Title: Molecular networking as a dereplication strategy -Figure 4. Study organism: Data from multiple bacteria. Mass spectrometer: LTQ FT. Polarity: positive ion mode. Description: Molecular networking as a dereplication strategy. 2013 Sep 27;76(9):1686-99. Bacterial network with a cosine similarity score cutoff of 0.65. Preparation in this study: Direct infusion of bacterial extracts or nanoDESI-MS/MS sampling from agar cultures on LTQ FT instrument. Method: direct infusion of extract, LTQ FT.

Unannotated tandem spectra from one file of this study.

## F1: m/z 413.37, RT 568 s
323.279 999
340.890 892
321.253 204
324.329 190
340.055 129
341.964 120
338.990 89
396.339 83
394.192 82
393.168 79
344.843 78
395.204 77
397.322 68
383.058 61
369.309 56
322.221 54
312.872 54
368.396 41
401.221 34
367.156 34
301.153 33
342.822 33
326.892 31
295.239 29
405.674 28
386.343 27
353.172 26
325.317 26
387.131 25
338.252 25
403.434 24
351.123 24
384.052 24
379.347 22
389.164 22
382.036 21

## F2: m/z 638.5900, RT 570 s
581.245 999
582.275 316
620.415 200
608.716 166
577.180 122
621.322 113
619.380 106
618.286 82
583.372 73
579.411 69
549.867 55
517.155 55
609.571 53
622.282 51
546.299 49
610.497 38
578.228 38
368.380 33
463.460 30
607.623 28
547.156 27
624.714 26
525.369 26
521.452 24
627.847 23
629.507 21
616.378 21
615.427 21
455.715 20
397.382 20
626.909 20
584.312 19
426.352 18
593.484 18
600.430 18
454.544 17

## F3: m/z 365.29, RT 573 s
203.103 999
347.159 934
305.112 804
348.215 281
345.160 277
346.128 276
321.237 152
185.008 143
302.911 117
319.315 115
349.248 114
335.213 114
306.198 105
351.154 99
304.065 97
337.053 91
307.126 89
329.183 87
245.202 86
354.236 84
355.173 81
275.193 75
274.224 74
356.068 70
333.117 70
173.030 63
322.082 62
301.132 61
244.285 58
352.208 58
273.164 58
356.802 57
336.112 57
259.211 54
331.265 50
308.121 50

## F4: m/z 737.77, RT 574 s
555.039 999
735.628 782
720.346 603
717.422 467
547.949 403
721.562 378
718.478 377
559.229 303
574.675 257
719.323 256
573.816 255
546.572 200
545.805 192
699.404 161
679.607 153
706.616 124
645.527 124
539.159 119
623.602 115
716.013 112
712.180 109
661.429 108
691.781 106
704.586 105
713.450 104
675.566 99
705.370 98
707.607 95
726.222 92
678.428 92
382.256 91
540.918 90
368.362 78
693.601 77
555.980 77
624.526 76

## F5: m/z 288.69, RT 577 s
271.048 999
272.026 167
269.081 155
248.885 68
272.993 41
231.016 40
261.182 38
259.166 32
277.862 27
243.129 26
279.858 24
240.145 22
106.030 21
241.223 19
128.117 18
278.908 16
173.139 16
246.155 16
227.116 15
200.101 15
245.059 15
174.171 14
258.110 14
229.137 14
244.159 12
257.087 11
262.070 11
253.161 11
251.869 11
228.172 11
265.936 10
232.042 10

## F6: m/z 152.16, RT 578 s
135.021 999
133.078 713
136.029 258
134.176 151
95.038 119
104.050 108
130.124 96
109.065 93
143.029 91
124.158 77
125.074 74
89.071 72
110.092 64
107.072 56
97.036 55
138.886 46
130.914 46
131.910 44
144.037 44
122.121 42
145.079 39
111.131 35
81.054 32
118.991 26
141.934 25
57.007 24
121.163 24
74.890 23
83.987 21
118.008 19
138.060 19
71.086 18
113.081 17
105.084 15
126.030 14
96.083 14

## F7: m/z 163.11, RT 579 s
144.030 999
144.946 557
87.026 104
152.081 73
135.152 56
134.074 56
133.075 45
126.167 39
102.056 31
112.059 30
121.089 30
145.930 29
147.041 29
84.051 26
103.004 22
120.099 21
124.965 20
60.004 18
73.053 18
107.068 16
105.141 15
96.038 15
127.060 14
118.070 14
97.084 13
154.059 13
101.075 12
136.001 11
115.030 10
131.872 10

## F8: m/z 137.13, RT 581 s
118.992 999
119.857 622
81.030 259
107.101 203
95.032 195
93.022 193
121.097 175
117.158 132
109.145 108
118.046 77
89.046 64
101.055 52
91.025 47
110.065 40
82.112 34
79.928 32
111.032 31
128.053 22
73.059 21
112.131 17
89.978 12
129.062 12

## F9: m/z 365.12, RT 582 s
203.078 999
347.184 915
305.151 835
346.385 344
348.171 315
345.217 301
335.002 159
321.203 146
185.134 120
303.102 119
349.213 112
306.243 112
307.112 108
304.215 104
336.070 101
320.325 95
356.827 79
327.108 74
245.215 67
273.233 66
333.970 64
319.155 64
333.043 63
204.027 60
244.001 55
246.289 52
318.267 51
328.153 51
268.832 51
322.238 50
173.069 49
277.234 47
337.078 46
329.213 46
251.167 46
290.995 46

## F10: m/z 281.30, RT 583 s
272.142 999
200.133 652
218.985 601
264.149 559
265.062 557
251.137 407
262.112 394
263.102 338
261.140 240
159.033 208
266.130 194
237.013 164
120.081 130
136.112 127
267.101 126
150.045 124
135.065 123
253.121 117
86.023 109
259.094 109
235.173 105
269.109 104
252.072 102
191.121 101
177.084 98
236.127 97
239.033 89
192.030 88
255.086 86
222.050 84
80.957 80
256.949 76
83.031 75
220.026 73
163.170 68
254.123 68

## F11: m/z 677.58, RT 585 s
657.401 999
658.379 987
660.431 823
659.337 586
661.458 554
648.634 349
641.388 275
557.239 218
621.263 195
644.196 194
545.443 186
321.185 182
665.708 178
377.436 176
640.303 174
619.395 167
618.389 165
547.309 165
516.586 161
654.500 160
663.594 159
647.577 157
559.240 156
435.286 154
562.688 153
530.588 149
652.844 148
604.535 145
666.569 143
587.224 142
561.414 141
615.306 141
650.223 141
631.597 141
550.118 137
667.602 136

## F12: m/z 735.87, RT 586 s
716.362 999
715.279 864
717.398 852
719.469 798
718.441 612
733.629 320
677.489 319
698.654 280
714.239 266
705.726 258
699.528 248
706.765 247
675.416 230
546.337 226
720.550 218
723.725 205
691.475 205
703.516 204
721.547 204
615.288 200
725.288 196
689.610 183
713.155 178
708.583 176
697.591 175
722.348 171
680.752 169
613.228 158
669.682 156
692.406 155
621.428 150
661.176 150
701.268 149
652.980 147
617.296 142
702.366 140

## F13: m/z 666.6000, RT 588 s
637.799 999
608.376 541
646.463 397
605.172 389
647.501 350
649.339 338
648.402 260
638.724 231
427.087 207
650.606 181
655.565 144
636.926 143
606.247 136
397.404 128
656.725 126
607.249 123
649.970 118
622.385 114
651.964 114
502.454 107
609.347 107
312.814 105
653.816 104
621.195 104
521.352 101
629.442 101
463.367 97
368.277 96
545.346 95
577.160 90
628.316 86
428.113 86
464.368 83
644.762 82
522.769 81
543.354 75

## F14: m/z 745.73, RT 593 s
555.047 999
728.562 294
727.372 199
726.389 187
546.069 156
556.030 152
548.079 146
582.250 134
725.406 133
581.198 124
659.529 100
729.521 85
661.548 81
384.191 70
382.216 65
712.578 64
723.313 54
547.117 52
496.320 51
713.478 48
662.519 46
724.305 46
226.144 44
718.596 44
714.331 42
700.388 41
631.684 40
633.152 39
720.031 39
721.276 38
663.472 37
681.567 37
497.576 37
734.388 37
398.345 35
722.256 34

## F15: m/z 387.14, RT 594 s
312.857 999
295.208 616
313.923 178
296.223 117
312.239 105
367.075 85
368.256 71
369.251 70
155.117 49
331.195 43
370.267 42
325.095 42
330.342 39
297.302 35
329.314 32
323.265 31
341.205 31
311.375 28
327.098 28
357.202 27
315.026 27
371.266 26
345.255 25
356.116 23
377.377 19
326.172 18
339.235 17
173.038 17
359.254 17
349.113 16
252.306 16
355.146 15
351.310 14
332.210 14
372.353 13
358.216 12

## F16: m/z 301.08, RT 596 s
281.056 999
282.109 771
283.054 306
284.098 126
285.090 83
270.248 77
273.153 61
291.265 56
263.106 55
219.123 48
279.194 42
271.182 38
243.264 36
255.147 33
298.850 32
205.179 32
272.232 25
254.169 25
256.182 24
228.033 21
228.981 21
97.115 21
257.221 20
81.050 18
286.232 18
227.018 18
207.195 16
288.022 16
275.040 16
244.260 15
241.196 15
123.010 15
229.987 14
274.181 14
219.863 14
292.895 14

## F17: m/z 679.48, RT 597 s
661.479 999
662.380 792
660.435 773
659.480 709
663.204 458
677.723 412
658.804 309
648.564 272
641.421 232
669.050 212
656.246 197
557.556 191
619.419 190
635.379 190
655.433 183
621.479 181
667.675 176
545.278 172
671.244 171
649.588 171
643.435 160
517.182 153
636.468 152
647.454 151
670.092 150
656.857 149
620.396 147
666.452 144
435.449 142
645.311 141
546.370 137
646.289 137
665.559 135
652.088 135
633.367 134
664.384 134

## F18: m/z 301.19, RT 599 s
282.137 999
281.106 764
283.112 718
284.083 184
285.152 160
270.212 82
291.204 66
219.251 61
271.146 58
243.148 58
273.001 54
255.112 52
292.355 46
263.026 39
298.782 38
272.124 37
205.175 36
290.361 34
229.172 34
227.194 29
257.117 29
277.237 29
274.050 26
228.090 24
245.099 24
261.037 24
208.866 23
199.134 21
244.248 21
287.013 20
166.165 19
185.143 19
256.172 19
240.152 18
123.051 18
247.204 17

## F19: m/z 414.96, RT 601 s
340.845 999
323.260 946
324.337 201
342.028 143
396.344 122
344.757 117
355.154 86
397.291 80
395.289 63
379.775 57
369.249 52
325.274 46
383.426 44
295.347 41
301.268 38
327.180 37
371.241 36
312.908 36
401.134 34
398.221 31
387.274 30
367.179 26
119.098 25
385.185 23
370.128 23
342.921 23
368.391 22
359.043 22
391.118 20
399.082 20
321.237 19
338.378 19
226.943 19
345.811 19
406.656 18
358.201 17
